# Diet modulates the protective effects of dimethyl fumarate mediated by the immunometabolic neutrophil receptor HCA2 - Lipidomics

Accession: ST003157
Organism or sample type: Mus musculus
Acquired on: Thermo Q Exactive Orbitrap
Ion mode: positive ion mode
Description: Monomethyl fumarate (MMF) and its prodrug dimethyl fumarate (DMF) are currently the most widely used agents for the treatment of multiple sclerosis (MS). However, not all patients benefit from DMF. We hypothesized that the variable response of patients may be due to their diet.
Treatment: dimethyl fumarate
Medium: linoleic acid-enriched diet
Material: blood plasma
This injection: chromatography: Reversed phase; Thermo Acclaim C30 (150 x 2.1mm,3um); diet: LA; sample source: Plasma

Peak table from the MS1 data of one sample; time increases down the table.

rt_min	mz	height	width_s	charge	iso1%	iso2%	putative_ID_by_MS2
8.90	782.569	6.0e9	15	1	48	-
8.90	1564.129	6.8e8	15	1	99	53
8.90	786.578	2.4e7	15	-	-	-
8.90	1586.110	1.8e7	22	1	102	-
8.90	2346.693	1.7e7	18	-	-	-
8.97	808.583	2.1e9	18	1	52	15
8.97	1590.143	3.1e8	15	1	97	51
8.97	1616.159	6.7e7	15	1	102	51
8.97	570.546	4.3e7	15	1	38	7
8.97	830.565	2.1e7	15	1	52	-
9.04	1540.128	2.3e8	25	1	96	-
9.04	820.580	1.5e7	14	-	-	-	C47H82NO8P [M+H]+
9.09	1567.145	2.3e8	25	-	-	-
9.09	1490.113	2.2e7	32	1	74	-
9.13	758.569	8.0e9	17	1	47	12	C42H81NO8P+
9.13	1516.131	2.1e9	17	1	94	47
9.13	2274.691	4.2e7	13	1	73	-
9.13	1543.590	2.5e7	10	-	-	-
9.13	1516.931	1.4e7	17	-	-	-
9.20	1538.110	2.4e7	21	1	104	-
9.26	1542.145	9.1e8	18	1	95	47
9.26	780.550	7.8e7	28	1	45	-	C42H80NO8P [M+Na]+
9.26	2322.192	1.4e7	15	2	166	-
9.32	784.584	3.5e9	22	1	49	13	C44H82NO8P [M+H]+
9.32	1568.159	3.0e8	18	1	91	45
9.32	740.523	4.2e7	14	1	42	-	PE 36:4, C41H74NO8P [M+H]+
9.32	1524.100	2.6e7	14	1	86	47
9.32	1499.086	1.8e7	14	1	53	-
9.32	599.502	1.5e7	11	-	-	-
9.32	1564.630	1.5e7	14	2	225	-
9.38	806.566	7.5e7	22	1	51	-
9.38	770.568	3.2e7	18	1	48	12	C43H81NO8P+
9.38	832.584	2.1e7	22	-	-	-	C48H82NO8P [M+H]+
9.38	625.518	1.4e7	18	1	44	-	C41H69O4+
9.44	577.519	4.2e7	14	1	37	-	C37H69O4+
9.44	766.538	3.4e7	14	1	52	-	C43H77NO8P+
9.44	820.583	3.1e7	18	1	53	16
9.50	796.584	5.9e7	18	1	48	-	C45H83NO8P+
9.50	720.554	2.0e7	14	1	47	-	C39H79NO8P+
9.56	1511.175	4.6e7	11	1	88	44
